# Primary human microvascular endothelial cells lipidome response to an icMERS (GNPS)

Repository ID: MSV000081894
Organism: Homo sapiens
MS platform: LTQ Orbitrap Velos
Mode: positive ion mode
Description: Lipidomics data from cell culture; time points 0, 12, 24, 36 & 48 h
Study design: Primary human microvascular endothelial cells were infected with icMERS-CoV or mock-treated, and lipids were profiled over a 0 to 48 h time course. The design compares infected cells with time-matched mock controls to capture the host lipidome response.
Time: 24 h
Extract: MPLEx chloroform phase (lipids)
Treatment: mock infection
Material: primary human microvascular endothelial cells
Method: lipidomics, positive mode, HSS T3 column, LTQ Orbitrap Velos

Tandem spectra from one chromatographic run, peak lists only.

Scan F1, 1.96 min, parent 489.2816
471.2621|100.0 / 472.2216|56.1 / 481.0870|43.9
428.9280|33.0 / 444.3718|22.6 / 391.1214|21.6
412.3140|18.8 / 142.8401|17.6 / 359.0880|15.1
387.4152|14.0 / 431.1010|13.7 / 267.3047|12.8
352.3311|12.5 / 131.1589|11.4 / 461.4910|10.0
455.3012|9.8 / 402.8944|9.6 / 457.4261|9.1
266.3089|9.0 / 413.3335|8.8 / 399.8645|8.3
451.1750|8.0

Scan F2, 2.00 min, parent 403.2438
385.0247|100.0 / 386.0649|55.9 / 342.9091|30.2
358.9927|23.9 / 367.4213|21.5 / 283.2099|20.3
269.2702|17.8 / 300.7358|15.4 / 255.2656|14.8
355.1695|14.3 / 257.1426|14.2 / 326.3138|14.1
340.3294|12.0 / 320.9528|10.6 / 291.0615|10.3
201.0820|10.3 / 305.1349|9.7 / 368.2701|8.0
313.2362|7.9 / 360.9889|7.5 / 362.9054|7.5
95.0471|7.3

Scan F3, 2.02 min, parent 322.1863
305.1774|100.0 / 303.8003|57.4 / 277.1370|56.9
287.1846|41.6 / 263.1271|37.5 / 259.0851|27.1
231.1124|25.9 / 165.0699|23.6 / 294.1655|22.6
277.9826|22.4 / 251.1725|17.9 / 234.9627|17.3
133.0513|16.6 / 278.7363|15.1 / 299.3633|14.4
99.0601|13.8 / 205.0514|13.5 / 233.0133|13.3
195.1883|12.8 / 114.1464|9.7 / 115.1511|9.4
271.2272|8.4

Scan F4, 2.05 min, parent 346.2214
329.2338|100.0 / 301.2290|21.3 / 215.1406|17.2
311.2143|15.2 / 328.0490|9.3 / 233.2795|7.2
123.1341|5.7 / 302.2552|5.7 / 287.1454|5.2
161.1129|4.8 / 253.2989|4.5 / 165.1696|4.3
263.9545|4.1

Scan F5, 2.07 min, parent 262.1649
245.0426|100.0 / 227.1685|17.3 / 244.0663|15.9
219.9258|12.2 / 185.0549|11.9 / 217.1233|8.1
245.7450|7.6 / 202.2050|5.0 / 97.1334|4.9
218.0074|4.6

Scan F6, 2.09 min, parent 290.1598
273.1917|100.0 / 226.9952|20.3 / 169.0414|11.8
255.2233|11.5 / 272.1782|6.1

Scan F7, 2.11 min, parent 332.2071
315.1425|100.0 / 297.3333|12.6 / 169.0919|10.1
287.1453|8.9 / 269.2436|8.5 / 289.2019|6.9
157.0415|6.7 / 227.1280|6.2 / 235.1100|6.1
213.1627|5.5 / 155.1104|4.8 / 253.0761|4.5
279.2596|4.5 / 315.8948|4.4 / 255.1895|4.2

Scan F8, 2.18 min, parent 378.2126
361.2527|100.0 / 343.2704|22.7 / 334.9980|21.3
319.3646|14.7 / 120.0832|14.4 / 351.1355|13.6
364.3129|12.8 / 291.3623|12.2 / 124.0879|11.7
115.1216|11.2 / 287.3025|10.5 / 277.2154|8.1
362.1823|7.6 / 195.0081|7.1 / 338.9975|7.0
370.9043|6.3 / 160.9753|6.2 / 223.1635|5.7
347.0490|5.6 / 305.3611|5.3 / 333.7576|5.3
338.0123|5.2

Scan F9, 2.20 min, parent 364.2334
346.2735|100.0 / 347.2481|93.7 / 301.0331|35.9
169.0820|29.4 / 101.1285|27.9 / 277.2087|24.0
329.2068|23.6 / 305.2640|22.0 / 109.1072|19.7
203.2010|19.2 / 292.2023|15.9 / 318.2583|15.4
319.1828|14.0 / 115.0144|13.5 / 113.0563|13.4
267.1619|12.0 / 293.1768|11.5 / 123.1649|11.4
181.2072|10.8 / 261.2734|10.7 / 201.1755|10.5
219.2094|9.9

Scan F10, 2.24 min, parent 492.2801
475.2903|100.0 / 433.2005|68.4 / 449.0974|37.0
458.1584|35.1 / 337.4113|31.6 / 470.4081|30.3
435.1574|29.7 / 476.1700|25.3 / 417.1349|21.6
261.0329|18.3 / 465.8878|16.5 / 363.2416|15.5
430.1867|15.2 / 351.1608|14.5 / 379.0006|14.4
276.8790|14.1 / 245.1754|13.3 / 152.9831|11.9
160.8085|11.9 / 433.9915|11.6 / 372.0706|11.4
321.0501|11.4

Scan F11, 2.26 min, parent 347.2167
331.2298|100.0 / 313.0451|40.6 / 285.1463|32.2
113.1295|28.1 / 288.0410|21.1 / 99.0777|20.6
305.1352|15.8 / 263.0653|13.2 / 251.1727|13.1
169.1715|11.4 / 271.2254|11.1 / 119.1039|9.4
185.2034|8.9 / 319.8144|8.8 / 101.0653|7.5
116.0158|7.5 / 227.1380|7.1 / 175.1556|7.0
245.2824|6.9 / 243.0723|6.5 / 173.0356|5.8
273.1922|5.6

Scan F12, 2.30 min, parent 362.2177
345.1206|100.0 / 344.3551|24.9 / 232.0274|20.5
299.1737|20.5 / 327.0282|18.6 / 317.2881|18.3
302.2615|17.6 / 99.0417|16.0 / 113.1001|12.2
111.0619|12.0 / 135.0981|9.9 / 181.1496|7.6
305.1770|4.7 / 315.1848|4.6 / 207.1695|4.6
137.1235|4.3 / 288.1726|4.3 / 202.0822|4.2
276.8374|4.2
